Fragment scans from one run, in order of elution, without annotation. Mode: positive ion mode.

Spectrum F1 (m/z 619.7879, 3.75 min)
strong (>30%): 477.9864 540.0069 558.0162
medium (5-30%): 269.9391 329.9546 331.9553 352.9387 353.9593 393.9698 413.9796 415.9706 455.9847 457.9809 475.9958 541.0078 559.0167
weak (<5%): 185.9533 186.9632 229.9237 245.9313 249.9007 285.9554 287.9449 289.9431 290.9261 311.9533 333.9391 336.9532 351.9693 373.9836 391.9811 396.9606 411.9803 414.9559 433.9809 602.0126

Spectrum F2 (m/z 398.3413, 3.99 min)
strong (>30%): 398.3415
medium (5-30%): 84.0823 98.0963 128.9519 130.0862 131.9746 134.9020 134.9735 137.0234 141.0921 157.1374 164.0821 181.0631 184.9467 206.9323 207.9272 209.1043 217.0837 223.0069 237.0403 258.9049 273.1236 282.1349 301.9917 302.1362 308.0406 308.9697 315.1133 318.9974 346.9087 357.8915 366.8970 386.9196

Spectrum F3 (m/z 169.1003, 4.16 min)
strong (>30%): 84.9595
medium (5-30%): 78.0421 82.0623 96.0796 97.0085 102.9692 118.0091 121.0794 122.0885 123.0379 132.0439 138.9944
weak (<5%): 125.0903 155.0486

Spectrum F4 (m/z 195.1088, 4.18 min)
strong (>30%): 107.0493 135.0431
medium (5-30%): 97.9895 98.0642 98.9859 108.0514 108.0773 110.9385 133.9626 135.1314 140.9482 154.0515

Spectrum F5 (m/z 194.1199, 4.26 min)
strong (>30%): 135.0430
medium (5-30%): 82.0661 84.9361 88.0196 95.0482 105.0672 107.0486 118.0623 124.1099 136.0448 136.9389 152.8896 165.9642 185.0162 194.1200

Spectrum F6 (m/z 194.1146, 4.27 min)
strong (>30%): 107.0483 135.0433
medium (5-30%): 92.9495 96.0789 98.9891 101.9469 102.9717 120.0791 123.0865 135.0917 136.9280 154.0736 155.9719 194.1171

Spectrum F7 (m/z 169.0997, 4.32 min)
strong (>30%): 84.9594
medium (5-30%): 88.9497 104.0570 120.0835 125.0673 150.8956
weak (<5%): 82.9790

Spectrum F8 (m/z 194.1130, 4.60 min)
strong (>30%): 107.0478 135.0440
medium (5-30%): 104.9053 113.9394 124.0855 135.0736 136.0469 136.9187 136.9322 148.1095 155.0376 163.0567 181.0294 194.1140
weak (<5%): 123.9634 133.0785 134.9392

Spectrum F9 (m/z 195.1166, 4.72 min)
strong (>30%): 107.0474 135.0449
medium (5-30%): 79.0558 88.9522 97.0641 108.0510 113.9656 118.9186 125.0208 126.0983 130.0632 130.8878 138.9508 140.0392 141.1343 144.9915 149.0385 192.8804
weak (<5%): 109.9309

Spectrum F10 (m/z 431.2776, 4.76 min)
strong (>30%): 431.2785
medium (5-30%): 429.2618
weak (<5%): 103.0561 146.0585 229.1046 235.1180 285.0496 295.2370 300.0840 322.8330 356.2671 357.0699 361.0951 387.2343 393.2332

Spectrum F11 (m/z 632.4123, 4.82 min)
strong (>30%): 355.2630
medium (5-30%): 356.2662 373.2740 431.2766 447.2449 465.2511 466.2598 483.2625
weak (<5%): 337.2536 357.2695 374.2773 410.2541 410.7579 428.2634 432.2804 448.2422 484.2696

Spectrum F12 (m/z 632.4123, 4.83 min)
strong (>30%): 355.2625 356.2658
medium (5-30%): 373.2723 374.2788 431.2760 432.2779 447.2418 465.2530 466.2583 483.2626
weak (<5%): 245.1537 337.2508 357.2657 419.2627 428.2659 429.2366 448.2453

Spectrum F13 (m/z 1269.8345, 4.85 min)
strong (>30%): 861.5482 862.5502
medium (5-30%): 453.2563 856.5300 863.5567
weak (<5%): 454.2642 857.5330 864.5559 879.5584 1269.8285

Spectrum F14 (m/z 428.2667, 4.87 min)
strong (>30%): 355.2634
medium (5-30%): 245.1536 356.2660
weak (<5%): 105.0701 119.0865 121.1006 145.0997 147.1166 159.1182 161.1319 199.1491 213.1678 227.1777 241.1952 247.1708 319.2415 337.2514 357.2696 373.2750 411.2197

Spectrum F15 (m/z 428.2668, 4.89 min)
strong (>30%): 355.2621
medium (5-30%): 245.1532 356.2649 373.2720
weak (<5%): 145.0982 159.1164 173.1312 199.1491 201.1630 213.1648 227.1776 247.1678 273.1897 319.2396 337.2527 357.2653 393.2063 411.2196

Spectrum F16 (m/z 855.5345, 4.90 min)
strong (>30%): 855.5274
medium (5-30%): 431.2771 447.2503 453.2595 465.2536 466.2477 651.8818
weak (<5%): 120.0780 166.0575 182.0600 183.1462 217.1305 228.0957 355.2622 374.2763 392.2825 432.2871 443.2288 448.2615 449.2457 465.4124 467.2600 471.2569 492.7633 600.3563 612.1287 642.8674 643.3775 643.9037 651.3755 662.9155 668.3729 761.6045 837.2789 839.5557 851.0875

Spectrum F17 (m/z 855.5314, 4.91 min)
strong (>30%): 447.2457 453.2588 465.2520 855.5285
medium (5-30%): 355.2607 356.2742 431.2875 448.2555 456.7461 466.2589 483.2651 651.3825
weak (<5%): 110.0725 199.1821 337.2563 355.1576 373.2873 383.1718 398.1518 414.2973 415.3093 424.1943 427.2027 429.2343 433.2715 454.2635 457.7471 458.1822 463.2440 465.1928 484.2833 640.5989 655.4227 661.4019 673.8904 852.9348

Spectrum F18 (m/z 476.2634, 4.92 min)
strong (>30%): 355.2604 447.2424 465.2505
medium (5-30%): 119.0879 133.1031 245.1468 307.1634 337.2549 356.2644 411.2148 419.2373 429.2321 430.2342 431.2763 432.2710 433.2711 448.2423 466.2568 467.2419
weak (<5%): 81.0669 135.1177 149.1270 161.1400 225.0804 347.1433 355.2153 360.2165 365.1412 379.3156 387.1786 428.2201 430.2130 431.2175 447.2992 449.2737 453.2682

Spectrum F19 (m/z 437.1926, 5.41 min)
strong (>30%): 437.1956
medium (5-30%): 82.9426 115.9591 168.9426 174.9714 175.0369 186.9120 214.9292 220.9320 256.9024 303.1133 310.8534 312.0795 326.9248 339.1559 355.9441 358.8782 360.3112 369.3013
weak (<5%): 286.1648

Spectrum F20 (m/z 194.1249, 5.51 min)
strong (>30%): 107.0489 135.0438
medium (5-30%): 83.0632 92.0591 96.0530 105.0635 106.0755 108.9840 121.0278 125.9851 137.1202

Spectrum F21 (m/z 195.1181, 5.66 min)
strong (>30%): 107.0486 135.0430
medium (5-30%): 82.0335 95.9453 98.0603 133.0887 136.0463 166.0815 186.9810 195.1156
weak (<5%): 95.0475 100.9356 103.9537 133.0330 136.0960 181.0058

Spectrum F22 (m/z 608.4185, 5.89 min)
strong (>30%): 357.2793
medium (5-30%): 339.2695 358.2823 431.2415 449.2560 467.2670
weak (<5%): 147.1175 161.1313 275.2014 359.2834 394.2683 403.2709 412.2793 413.2346 421.2743 432.2540 450.2631 468.2730 590.9113 608.4143

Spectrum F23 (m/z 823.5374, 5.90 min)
strong (>30%): 437.2629 823.5403
medium (5-30%): 415.2776 431.2543 432.2523 437.1963 449.2640 450.2574 455.2718 467.2712 468.2802 610.3836 618.8884 627.3915
weak (<5%): 129.1047 233.1491 324.6937 325.1253 357.2830 358.2845 415.2093 427.0897 431.1949 438.2610 451.2447 455.3388 494.0697 505.2496 525.3118 600.6352 618.3797 627.8961 629.4071 676.4450 685.2135 759.1312

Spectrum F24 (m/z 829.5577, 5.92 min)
strong (>30%): 437.2646 438.2693
medium (5-30%): 415.2834 416.2859 437.1938 438.1998 439.2658 829.5621
weak (<5%): 357.2763 455.2774 600.9122 825.5419

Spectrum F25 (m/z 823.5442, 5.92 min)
strong (>30%): 823.5421
medium (5-30%): 415.2851 416.2231 416.2909 431.2513 432.2557 437.1927 437.2626 438.1849 449.2528 467.2720 601.8949 627.3940
weak (<5%): 426.1896 428.7695 430.2199 430.2470 433.0058 433.2190 433.2911 438.2742 439.2930 451.2256 590.7485 591.3797 610.3768 618.8777 627.8931 628.3779 629.4059 629.8962 657.4180 684.2062 757.5034 807.5553 821.6784

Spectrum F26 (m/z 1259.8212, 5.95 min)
strong (>30%): 473.2390 475.2390
medium (5-30%): 474.2440 476.2405 865.5361
weak (<5%): 437.2617 829.5463 851.5542 867.5331 1259.8093

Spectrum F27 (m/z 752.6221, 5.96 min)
strong (>30%): 360.3224 415.2821
medium (5-30%): 186.1263 357.2827 361.3243 362.3327 416.2338 416.2875 417.2984 433.2897 437.1932 437.2523 516.2319 591.4119 628.4089 641.9039
weak (<5%): 324.9682 361.1989 363.1852 401.3528 415.0985 415.2087 420.8920 434.2923 439.2509 520.0380 541.2028 608.3467

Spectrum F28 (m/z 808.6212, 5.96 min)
strong (>30%): 415.2817
medium (5-30%): 416.2856 433.2919
weak (<5%): 357.2779 417.2885 434.2968

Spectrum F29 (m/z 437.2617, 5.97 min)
strong (>30%): 357.2824 437.2625
medium (5-30%): 83.0724 107.0858 109.0972 123.0392 136.1240 149.1366 161.1379 179.1394 189.1207 191.1822 207.1415 209.1512 210.1601 220.1614 225.1570 226.0776 239.1832 241.0812 259.0942 261.1838 277.2000 294.1525 296.0330 303.1244 331.2057 378.1615 397.2238 414.2397 417.2232 419.2613 421.2355 434.2507 435.1661 435.2596

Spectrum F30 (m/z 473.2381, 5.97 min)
strong (>30%): 80.9472 415.2822 431.2437
medium (5-30%): 82.9398 250.1800 263.1076 358.2839 374.1992 413.1882 413.2391 416.2836 417.3041 432.2388 433.2941 435.2975 437.2615 449.2536 456.2683 463.2348 467.2642
weak (<5%): 395.2083 458.3181

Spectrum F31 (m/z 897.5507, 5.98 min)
strong (>30%): 851.5399 852.5485
medium (5-30%): 158.9623 164.1506 192.0806 197.1311 202.1029 211.1493 239.1278 299.1780 346.9483 416.9499 437.2663 438.2538 501.2561 503.2513 504.1861 505.2493 523.1778 534.2263 544.3198 625.1857 694.8464 758.0333 847.5370 850.5309 852.8617 854.0769 893.5533
weak (<5%): 107.9605 281.1177 365.2176 437.2008 600.2453 699.3356 853.5167

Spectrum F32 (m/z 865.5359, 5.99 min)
strong (>30%): 437.2638 473.2395 475.2385
medium (5-30%): 80.9464 281.1367 416.8993 437.2005 438.2774 457.2196 474.2378 476.2437 823.5417 845.4837 847.5823
weak (<5%): 82.9441 245.0935 415.2493 415.2822 433.2990 439.2019 449.2633 461.1841 469.2685 472.9628 477.2257 515.2402 547.2244 645.1989 659.9718 694.3751 713.3461 726.9529 758.5365 824.5483 842.5253 846.5555

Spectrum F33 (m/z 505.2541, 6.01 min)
strong (>30%): 437.2618 438.2708
medium (5-30%): 177.0178 222.9032 232.9069 255.0894 262.1478 293.1948 302.8336 302.8951 316.9039 354.1811 357.2726 358.2816 361.2687 380.2448 384.9319 411.2006 413.2328 418.2050 420.2501 431.2509 435.2216 437.1996 439.2749 447.2317 449.2570 450.2520 469.2826 472.2238 503.1753
weak (<5%): 127.0474 140.0689

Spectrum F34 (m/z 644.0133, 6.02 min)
strong (>30%): 437.2657 505.2514
medium (5-30%): 129.0923 172.9568 174.9553 224.9380 227.1021 230.9289 256.1804 265.8693 280.9145 305.9183 322.8571 372.8769 387.7360 431.2465 437.2013 438.2708 440.1324 449.2614 450.2689 453.2312 506.2588 524.2505 566.2708 569.2023 570.1280 573.2294 574.2429 575.2487 580.5957 581.3604 584.2714 629.2346 629.3358 644.0131

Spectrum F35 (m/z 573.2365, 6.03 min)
strong (>30%): 437.2675
medium (5-30%): 105.0708 176.1516 236.9176 245.1573 291.1075 304.9203 316.8964 332.9250 385.0032 395.7767 429.1349 431.2593 438.2651 439.2841 440.8753 456.2673 467.2728 505.2617 506.2552 507.2643 510.0178 513.2333 529.2077
weak (<5%): 298.1030 322.8897 334.1289 399.0506 408.8799 415.2951 422.1614 453.1891 488.2242 493.8285 505.2227 530.2094

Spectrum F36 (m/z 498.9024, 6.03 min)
strong (>30%): 437.2679 438.2650
medium (5-30%): 107.9654 125.9968 144.9241 158.9610 160.9626 176.9147 206.8952 224.8741 226.9480 256.8882 293.8510 296.9257 323.1592 329.1446 378.1610 398.9003 437.1939 453.2354 456.2802 457.2692 472.2297 479.0029 482.2342 496.2195 496.2531 496.4404 497.2208

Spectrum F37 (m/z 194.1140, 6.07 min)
strong (>30%): 107.0489 135.0430
medium (5-30%): 77.0415 84.9599 108.0535 120.0761 131.0352 134.0681 135.1149 136.0454 137.0717 194.1169
weak (<5%): 165.1212

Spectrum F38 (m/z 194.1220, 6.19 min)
strong (>30%): 135.0441
medium (5-30%): 96.0659 98.0599 105.0706 107.0474 108.0515 123.0783 136.0523 170.9659 171.0482 176.0772

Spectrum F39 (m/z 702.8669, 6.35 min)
strong (>30%): 226.9511
medium (5-30%): 90.9746 159.0209 227.9573 292.9176 294.9364 305.0961 316.8834 343.1251 354.8960 362.8510 362.9251 370.2111 382.8781 389.1134 401.4161 423.1898 430.9275 434.2278 440.8698 577.1679 601.3068 606.5399 644.0162 701.1024
weak (<5%): 227.2626 276.9371 294.8518 310.9343 318.8894 326.9000 385.8565 455.2144 701.2935

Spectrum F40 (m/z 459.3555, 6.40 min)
strong (>30%): 459.3584
medium (5-30%): 111.0809 128.9521 145.1036 200.9519 205.1621 247.0570 257.0746 276.1670 283.2610 311.2923 315.1807 329.1149 431.9232

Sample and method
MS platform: maXis
Study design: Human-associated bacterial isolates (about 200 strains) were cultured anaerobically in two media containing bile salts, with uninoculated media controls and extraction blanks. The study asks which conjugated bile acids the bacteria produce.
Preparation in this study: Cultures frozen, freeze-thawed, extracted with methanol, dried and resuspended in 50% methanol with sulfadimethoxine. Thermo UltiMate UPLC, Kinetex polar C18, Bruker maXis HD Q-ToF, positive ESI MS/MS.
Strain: Bifidobacterium longum subsp. longum 44B
Time: 72 h anaerobic incubation
Medium: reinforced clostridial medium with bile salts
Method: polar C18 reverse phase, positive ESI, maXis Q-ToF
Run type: medium control
Extract: methanol
Dataset: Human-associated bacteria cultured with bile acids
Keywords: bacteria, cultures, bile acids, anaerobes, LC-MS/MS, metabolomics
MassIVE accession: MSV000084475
